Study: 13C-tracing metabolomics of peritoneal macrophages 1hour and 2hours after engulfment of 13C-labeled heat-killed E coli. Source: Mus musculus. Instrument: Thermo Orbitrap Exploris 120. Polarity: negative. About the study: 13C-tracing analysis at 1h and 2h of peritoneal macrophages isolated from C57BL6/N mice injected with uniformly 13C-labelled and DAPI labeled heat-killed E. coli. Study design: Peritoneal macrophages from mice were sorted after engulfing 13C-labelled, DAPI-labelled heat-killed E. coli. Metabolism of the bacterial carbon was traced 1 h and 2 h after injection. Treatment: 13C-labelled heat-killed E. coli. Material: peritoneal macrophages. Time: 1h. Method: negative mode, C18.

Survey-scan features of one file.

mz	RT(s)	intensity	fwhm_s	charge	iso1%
302.969	44	1.9e5	4	-	-
147.959	44	1.1e5	38	-	-
422.949	44	1.1e5	3	-	-
317.977	44	1.1e5	7	-	-
600.934	44	9.2e4	3	-	-
286.974	44	7.8e4	5	-	-
131.944	44	7.4e4	5	-	-
638.911	44	6.9e4	2	-	-
368.940	44	1.6e5	3	-	-
518.931	44	1.3e5	3	-	-
129.976	44	9.2e4	2	-	-
368.977	44	7.6e4	3	-	-
173.009	44	6.7e4	2	-	-
408.933	44	6.6e4	2	-	-
640.926	44	6.6e4	3	-	-
548.921	44	6.2e4	4	-	-
570.923	44	5.8e4	3	-	-
398.930	44	5.7e4	3	-	-
354.961	44	1.2e5	3	-	-
504.952	44	1.2e5	4	-	-
490.936	44	1.0e5	2	-	-
137.036	44	8.0e4	4	-	-
436.928	44	6.6e4	3	-	-
302.963	44	5.5e4	6	-	-
84.991	44	5.8e5	2	-	-
232.966	44	4.4e5	3	-	-
300.953	44	2.0e5	3	-	-
218.950	44	1.9e5	3	-	-
152.978	44	1.7e5	3	-	-
340.945	44	9.8e4	2	-	-
286.937	44	7.5e4	2	-	-
248.940	44	5.3e4	3	-	-
190.955	45	1.5e5	2	-	-
272.958	45	1.2e5	2	-	-
132.923	45	1.0e5	13	-	-
258.942	45	7.2e4	2	-	-
172.958	45	5.6e4	2	-	-
338.930	45	5.3e4	2	-	-
103.040	45	3.2e5	8	-	-
160.936	45	2.0e5	1	-	-
204.971	45	1.5e5	4	-	-
94.981	45	8.6e4	14	-	-
164.895	45	7.4e4	4	-	-
159.939	45	7.2e4	1	-	-
100.986	45	6.1e4	5	-	-
234.976	46	5.8e5	5	-	-
195.906	46	1.8e5	6	1	11
192.911	47	6.7e4	6	-	-
156.895	47	1.0e5	6	-	-
187.010	47	9.5e4	49	-	-
93.021	48	1.0e5	1	-	-
136.892	48	2.4e5	5	-	-
201.026	48	1.2e5	55	-	-
75.009	48	1.1e5	7	-	-
114.934	48	1.0e5	5	-	-
118.927	49	5.9e4	7	-	-
117.929	50	2.3e5	8	-	-
78.959	50	1.2e5	4	-	-
68.014	50	1.1e5	6	-	-
234.976	50	5.7e5	4	-	-
136.892	51	2.4e5	2	-	-
135.895	51	9.5e4	9	-	-
112.986	51	3.8e5	1	-	-
120.032	51	2.9e5	3	-	-
174.955	51	1.2e5	7	-	-
158.893	51	7.7e4	15	-	-
126.965	51	4.2e5	4	-	-
93.021	51	1.2e5	4	-	-
156.895	52	1.2e5	5	-	-
118.927	52	5.9e4	2	-	-
136.892	52	2.6e5	3	-	-
126.965	53	4.4e5	3	-	-
120.032	53	2.9e5	7	-	-
83.025	53	2.6e5	7	-	-
93.021	53	1.1e5	2	-	-
118.927	54	6.0e4	1	-	-
134.895	54	6.1e5	1	-	-
103.040	54	2.6e5	2	-	-
160.893	54	1.4e5	59	-	-
68.014	54	1.3e5	3	-	-
98.025	55	9.3e4	13	-	-
112.986	56	3.8e5	2	-	-
114.934	56	1.0e5	5	-	-
136.892	56	2.1e5	4	-	-
93.021	56	1.0e5	3	-	-
103.040	57	2.6e5	3	-	-
68.014	57	1.4e5	3	-	-
109.041	57	5.8e4	4	-	-
134.895	58	5.6e5	1	-	-
126.965	58	4.2e5	2	-	-
174.955	58	1.3e5	8	-	-
112.986	58	3.3e5	4	-	-
80.002	58	7.5e4	3	-	-
121.030	58	6.8e4	14	-	-
158.893	59	7.3e4	4	-	-
96.960	59	6.2e4	11	-	-
83.025	59	2.8e5	1	-	-
136.892	59	1.8e5	1	-	-
98.025	59	9.0e4	1	-	-
118.927	59	5.6e4	7	-	-
